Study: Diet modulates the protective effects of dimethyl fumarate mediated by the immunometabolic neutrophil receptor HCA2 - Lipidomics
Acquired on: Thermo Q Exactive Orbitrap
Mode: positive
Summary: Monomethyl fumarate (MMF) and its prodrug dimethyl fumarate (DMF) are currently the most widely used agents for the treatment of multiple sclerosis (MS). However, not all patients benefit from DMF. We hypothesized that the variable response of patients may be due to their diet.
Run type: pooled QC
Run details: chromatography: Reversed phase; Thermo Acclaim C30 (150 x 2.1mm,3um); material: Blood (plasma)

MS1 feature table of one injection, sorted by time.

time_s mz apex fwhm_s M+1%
978 1295.1287 2.5e6 7 84
978 1316.0573 1.3e6 9 87
978 729.5233 1.2e6 9 40
978 684.6104 7.1e5 11 47
978 828.6801 5.3e5 22 54
978 865.4981 5.1e5 9 43
978 933.4864 4.5e5 11 49
978 719.4947 4.5e5 11 36
978 797.5097 3.4e5 11 67
978 851.6716 1.8e5 26 -
978 855.4695 1.7e5 9 -
978 1310.1036 1.5e5 6 -
978 834.6362 1.5e5 13 -
978 879.5141 1.3e5 9 -
978 605.5475 1.2e5 8 -
978 1031.8440 1.2e5 13 -
978 882.4876 1.1e5 9 -
978 787.4807 1.1e5 9 -
980 698.6016 8.0e5 11 44
980 697.6062 6.8e5 9 -
980 1284.0882 4.0e5 8 71
980 776.6508 4.0e5 18 59
980 746.5121 3.0e5 9 47
980 1001.4725 2.7e5 9 -
980 758.6042 2.6e5 9 -
980 880.6740 2.5e5 9 42
980 712.6439 2.3e5 9 60
980 948.5029 1.7e5 9 -
980 544.4705 1.7e5 9 -
980 947.5008 1.6e5 9 -
980 325.0166 1.5e5 9 -
980 640.5855 1.4e5 9 -
980 686.5520 1.4e5 14 -
980 849.6859 1.3e5 13 -
980 727.6211 1.3e5 9 -
980 1059.4306 1.3e5 7 -
980 325.2676 1.2e5 9 -
980 784.8636 1.0e5 18 -
981 467.4084 2.8e6 8 31
981 645.5428 4.2e5 11 40
981 1216.0651 1.9e5 13 81
981 923.4567 1.9e5 11 -
981 743.5376 1.2e5 13 -
981 1137.4464 1.1e5 8 -
981 827.6207 1.1e5 13 -
981 900.6802 1.1e5 20 -
983 411.3456 1.0e6 8 26
983 878.6982 9.3e5 17 54
983 1323.9812 2.1e5 13 78
983 702.8624 1.4e5 35 -
983 603.5317 1.2e5 25 -
985 1220.0373 6.0e5 7 75
985 1326.1005 5.9e5 8 105
985 759.6084 1.4e5 20 -
985 825.6517 1.1e5 18 -
985 913.6894 1.1e5 13 -
987 980.2778 1.7e6 10 91
987 576.5347 1.1e6 10 35
987 581.4904 4.2e5 8 42
987 465.3936 2.3e5 14 -
987 597.4636 1.9e5 10 40
987 493.4247 1.8e5 10 31
987 808.6211 1.8e5 10 48
987 503.4456 1.7e5 8 52
988 802.6681 1.2e6 19 61
990 1309.1603 8.1e5 9 90
991 630.6186 3.5e6 9 45
991 687.5534 3.0e6 15 43
991 682.5978 1.8e6 15 44
991 648.6297 1.7e6 9 46
991 612.6078 4.0e5 9 50
991 1335.1763 2.3e5 9 82
991 1318.2342 2.2e5 7 88
991 686.5847 2.1e5 11 51
992 495.4410 4.5e5 11 36
992 760.6215 4.1e5 10 43
992 521.4569 3.7e5 9 33
992 850.6718 3.1e5 12 -
992 703.5274 3.0e5 12 40
992 841.7176 2.8e5 15 55
992 824.6487 1.5e5 23 -
992 383.3153 1.1e5 9 -
992 619.6025 1.1e5 12 50
992 782.6044 1.0e5 10 56
994 749.5487 1.0e6 9 52
994 744.5934 3.7e5 9 56
994 727.5667 3.3e5 11 70
994 856.6771 2.8e5 16 57
995 803.7014 2.0e5 13 51
995 629.5489 2.0e5 9 45
997 852.6844 8.8e5 20 56
997 874.6664 1.0e5 21 60
999 676.6219 6.8e5 11 46
999 654.6402 5.2e5 11 44
1000 713.5695 2.6e6 11 49
1000 708.6143 1.6e6 11 49
1000 519.4411 3.2e5 11 36
1000 729.5437 3.0e5 11 48
1000 491.4097 1.8e5 11 36
1000 586.5921 1.8e5 12 52
1000 937.7458 1.8e5 19 -
1000 911.7296 1.3e5 19 57
1000 732.8323 1.0e5 7 -
1002 644.5954 3.6e6 10 45
1002 604.6028 1.4e6 10 43
1002 622.6135 7.1e5 10 46
1002 870.6944 2.9e5 18 51
1002 810.6385 1.6e5 12 65
1004 767.6190 1.8e5 9 50
1006 917.7202 1.2e6 16 63
1006 973.6571 1.0e6 16 56
1006 818.6635 2.3e5 20 55
1006 919.6862 2.1e5 13 38
1006 913.7709 1.9e5 17 -
1006 1191.6355 1.3e5 17 65
1006 990.6477 1.2e5 14 47
1006 732.6468 1.1e5 10 -
1006 1259.6228 1.0e5 14 -
1007 905.6694 2.7e6 14 53
1007 1041.6445 7.4e5 16 64
1007 1109.6325 5.5e5 16 71
1007 895.6403 3.8e5 14 50
1007 922.6593 3.0e5 16 46
1007 963.6278 2.5e5 16 55
1007 1055.6610 2.1e5 16 83
1007 1245.6057 1.9e5 17 54
1007 987.6743 1.9e5 14 63
1007 1123.6480 1.7e5 14 68
1007 1099.6033 1.7e5 17 57
1007 1313.5926 1.1e5 17 72
1007 778.6078 1.1e5 11 42
1009 1177.6197 3.2e5 17 63
1009 1031.6150 1.9e5 17 55
1009 1058.6327 1.2e5 13 46
1011 877.7271 4.8e5 17 59
1011 933.6944 1.2e5 19 72
1011 1167.5920 1.2e5 19 -
1011 938.7487 1.1e5 22 49
1011 937.6065 1.1e5 11 48
1012 828.6836 6.4e5 20 54
1012 844.6782 5.1e5 18 49
1012 912.7674 3.0e5 17 -
1015 794.6869 2.0e6 9 58
1015 812.6981 1.8e6 9 52
1015 632.6338 9.8e5 9 47
1015 902.6637 1.9e5 9 60
1015 614.6231 1.4e5 9 51
1015 1038.6426 1.3e5 8 57
1015 786.6387 1.1e5 11 60
1018 905.2853 2.0e5 8 54
1018 903.2853 1.9e5 8 -
1018 904.2867 1.9e5 8 -
1018 865.6887 1.2e5 14 57
1019 672.6268 7.0e5 8 43
1019 670.6105 4.7e5 10 48
1019 650.6447 4.2e5 10 45
1019 631.6229 1.1e5 8 -
1019 648.6296 1.0e5 10 46
1020 675.5538 5.6e5 10 45
1020 630.6192 1.6e5 10 -
1021 739.5853 3.5e5 11 55
1021 734.6298 2.6e5 11 43
1023 894.6954 7.5e5 15 57
1023 841.7201 1.2e5 16 43
1024 765.6021 3.0e5 8 51
1024 760.6463 2.3e5 8 47
1026 789.6009 8.3e5 9 52
1026 784.6468 6.0e5 9 53
1026 805.5783 1.2e5 9 -
1026 767.6201 1.2e5 10 49
1029 646.6131 7.7e5 9 41
1029 624.6310 4.1e5 10 43
1029 891.7058 2.1e5 27 53
1029 606.6205 1.1e5 10 45
1030 1054.3018 6.3e5 9 101
1030 684.6295 1.6e5 10 47
1035 915.7084 5.1e5 14 69
1036 910.7534 2.9e5 12 66
1038 733.6152 3.6e5 9 52
1038 773.6039 2.2e5 8 54
1038 892.6770 1.1e5 16 52
1039 690.6390 1.4e6 9 49
1039 870.6977 9.9e5 18 54
1039 668.6570 9.7e5 9 46
1039 751.6261 2.4e5 9 59
1039 650.6466 1.3e5 11 49
1042 658.6127 3.6e6 10 47
1042 618.6200 1.3e6 10 48
1042 636.6308 6.5e5 10 44
1042 600.6094 1.5e5 10 50
1042 716.8803 1.0e5 47 -
1048 765.6015 1.1e6 10 49
1048 760.6451 7.2e5 14 50
1048 917.7194 4.4e5 20 -
1048 913.7701 2.0e5 15 -
1048 781.5777 1.3e5 7 -
1049 631.5646 1.2e5 9 50
1051 848.6940 2.7e5 11 57
1051 851.6990 2.5e5 15 -
1054 829.7154 1.3e6 17 62
1054 888.7635 3.5e5 16 80
1054 858.6921 1.8e5 13 -
1054 1019.4771 1.2e5 11 -
1056 1351.1907 5.0e6 8 86
1056 1372.1191 1.6e6 10 95
1056 919.7330 1.6e6 14 46
1056 726.6330 9.1e5 11 40
1056 725.6379 7.3e5 10 -
1056 1314.1336 6.5e5 10 78
1056 747.5238 5.8e5 10 48
1056 961.5177 5.7e5 11 42
1056 647.5570 5.4e5 10 45
1056 893.5270 5.1e5 8 70
1056 825.5402 4.5e5 8 53
1056 912.7641 3.9e5 18 -
1056 774.5430 3.6e5 11 58
1056 1272.1239 3.6e5 9 94
1056 1029.5031 3.4e5 10 -
1056 886.7463 3.2e5 10 -
1056 740.6734 3.2e5 8 67
1056 883.4993 2.6e5 11 -
1056 975.5330 2.5e5 11 -
1056 1298.1412 2.4e5 10 120
1056 690.5201 2.4e5 11 -
1056 607.5632 2.2e5 10 -
1056 988.7693 2.1e5 13 67
1056 1165.4755 2.0e5 5 -
1056 1666.4533 2.0e5 6 -
1056 1079.8440 1.8e5 11 75
1056 1353.0185 1.8e5 11 -
1056 339.2828 1.5e5 9 -
1056 339.0322 1.4e5 8 -
1056 627.5328 1.2e5 13 -
1056 608.8744 1.1e5 14 -
1056 867.7045 1.1e5 48 -
1058 757.5539 1.5e6 11 51
1058 893.7187 1.0e6 16 58
1058 879.7417 8.9e5 13 89
1058 853.7266 7.9e5 11 53
1058 914.7787 6.3e5 11 47
1058 634.6465 4.8e5 7 -
1058 951.4875 2.8e5 11 -
1058 698.6255 2.5e5 8 -
1058 962.7546 1.8e5 11 -
1058 1097.4912 1.6e5 11 -
1058 752.6494 1.6e5 10 -
1058 910.5178 1.6e5 9 -
1058 984.7338 1.6e5 8 -
1058 865.6862 1.4e5 11 -
1058 317.0547 1.1e5 13 -
1058 597.4869 1.1e5 14 -
1059 493.4235 3.8e6 10 33
1059 495.4396 3.3e6 10 35
1059 521.4550 2.5e6 10 39
1059 1377.2044 6.0e5 7 92
1059 1399.1378 3.5e5 4 -
1059 856.7134 2.7e5 20 63
1059 783.5710 2.7e5 14 -
1059 1398.1335 2.3e5 6 -
1059 1176.8535 1.5e5 13 -
1059 684.2038 1.1e5 16 -
1059 843.7026 1.0e5 19 -
1061 731.5561 1.3e6 11 50
1061 411.3454 1.0e6 10 -
1061 1316.9347 2.2e5 6 -
1061 906.7181 2.0e5 8 73
1061 712.4867 1.0e5 12 -
1062 628.3729 2.4e6 9 44
1062 1339.2037 1.5e5 6 117
1062 909.7942 1.1e5 9 -
1064 631.5623 1.9e5 11 -
1064 1327.2040 1.3e5 5 -
1064 960.7843 1.3e5 8 -
1064 812.6737 1.1e5 11 -
1065 1129.3154 8.2e5 8 92
1065 1128.3144 6.8e5 8 -
1065 638.6436 4.2e5 9 58
1065 605.5472 2.9e5 12 -
1065 549.4870 1.9e5 9 -
1065 608.6327 1.9e5 9 47
1065 683.5943 1.1e5 9 -
1067 1408.1782 7.8e5 14 91
1067 660.6257 5.9e5 9 44
1067 1434.1960 3.1e5 7 93
1068 519.4403 3.3e6 8 35
1068 757.5737 1.6e6 9 61
1068 1460.2111 5.0e5 8 101
1068 523.4717 2.5e5 11 39
1070 786.6593 4.0e5 10 56
1070 547.4717 2.2e5 10 32
1070 778.6654 2.1e5 9 47
1070 809.5872 1.5e5 11 -
1070 736.5766 1.3e5 15 -
1070 741.5305 1.1e5 8 53
1070 777.6722 1.0e5 8 -
1071 791.6155 4.6e5 10 52
1075 830.6984 4.3e5 22 52
1075 1391.2397 4.2e5 9 100
1075 657.5794 1.9e5 10 42
1075 704.6528 1.6e5 11 41
1075 1339.2071 1.2e5 7 98
1075 682.6707 1.1e5 11 47
1077 650.6451 2.5e6 9 45
1077 1322.2654 5.6e5 8 90
1077 614.6239 5.2e5 9 43
1077 688.6006 2.8e5 9 47
1077 740.6143 1.0e5 6 -
1078 880.7161 2.0e5 22 62
1078 685.4358 1.3e5 55 49
1080 921.7526 4.7e5 19 59
1080 735.5695 1.3e5 18 -
1080 601.5197 1.2e5 22 49
1081 767.6172 7.6e5 28 54
1081 762.6618 6.8e5 17 53
1081 917.7217 5.6e5 22 63
1081 895.7370 5.3e5 40 58
1083 737.5762 2.3e5 11 46
1083 599.5046 1.6e5 12 48
1084 793.6333 1.6e6 10 56
1084 788.6781 1.4e6 10 58
1084 721.5794 6.4e5 11 48
1084 699.5974 5.8e5 11 47
1084 891.7062 3.7e5 13 63
1084 912.7669 3.1e5 22 58
1084 809.6093 2.0e5 10 -
1084 491.4104 1.0e5 10 35
1085 886.7515 2.2e5 12 63
1085 837.6565 1.5e5 11 56
1087 711.5702 4.1e5 18 58
1087 846.6962 2.3e5 20 53
1089 703.5864 9.9e5 9 50
1089 698.6307 5.8e5 11 51
1089 481.4260 1.5e5 9 32
1089 843.7357 1.2e5 17 54
1090 729.6020 4.4e5 11 52
1090 724.6464 2.6e5 13 51
1092 1068.3523 3.2e6 8 106
1092 817.6338 1.1e6 9 56
1092 812.6784 8.1e5 9 63
1092 872.7114 4.2e5 21 54
1092 833.6070 1.6e5 9 57
1093 940.7433 7.5e5 10 66
1093 843.6485 1.5e5 12 60
1093 838.6946 1.4e5 12 55
1093 1014.7915 1.0e5 11 67
1095 945.6965 7.5e5 11 72
1095 914.7826 3.6e5 12 -
1095 893.7215 3.5e5 18 57
1095 888.7663 2.9e5 17 51
1095 961.6697 1.4e5 11 72
1096 1202.3376 5.9e5 9 113
1096 995.7120 3.4e5 10 75
1096 990.7548 3.3e5 10 65
1096 1045.7276 1.7e5 9 79
1096 1040.7701 1.6e5 9 68
1096 919.6807 1.5e5 13 54
1096 914.7254 1.2e5 13 60
1100 674.6427 1.1e6 10 48
1100 652.6608 7.1e5 10 48
1100 939.7053 2.7e5 12 -
1100 934.7504 2.6e5 10 58
1100 846.7313 1.7e5 10 63
1100 634.6505 1.4e5 9 52
1100 622.6505 1.2e5 7 41
1101 890.7803 1.5e5 22 62
1102 833.5840 1.0e6 8 64
1102 869.6633 7.9e5 10 55
1102 864.7083 7.0e5 10 59
1102 1612.2327 2.5e5 7 108
1102 869.7213 2.0e5 41 54
1102 713.5503 1.6e5 8 55
1102 645.4877 1.4e5 8 30
1102 777.6188 1.2e5 8 69
1102 885.6372 1.1e5 10 69
1102 840.6841 1.1e5 7 -
1104 854.6764 5.5e5 8 62
1104 755.6168 1.3e5 17 50
1104 853.6821 1.2e5 8 -
1104 841.6870 1.0e5 10 -
1105 634.8763 1.4e5 107 -
1105 648.8924 1.3e5 100 -
1105 833.6446 1.3e5 11 43
1105 1024.9031 1.1e5 16 79
1108 967.8208 1.9e5 22 65
1109 686.6424 7.2e5 11 46
1109 646.6499 2.8e5 11 51
1109 687.5690 2.4e5 15 53
1109 664.6607 1.4e5 8 55
1109 991.7958 1.2e5 8 -
1109 1012.7685 1.0e5 11 73
1111 793.6317 1.3e6 11 51
1111 788.6761 9.9e5 11 51
1112 971.7096 3.6e6 9 68
1112 987.6837 6.3e5 7 69
1112 809.6087 1.4e5 7 -
1114 966.7536 4.0e6 12 71
1114 895.6777 1.1e6 8 58
1114 921.6928 1.0e6 23 63
1116 890.7215 1.3e6 11 61
1116 1016.7667 7.3e5 11 75
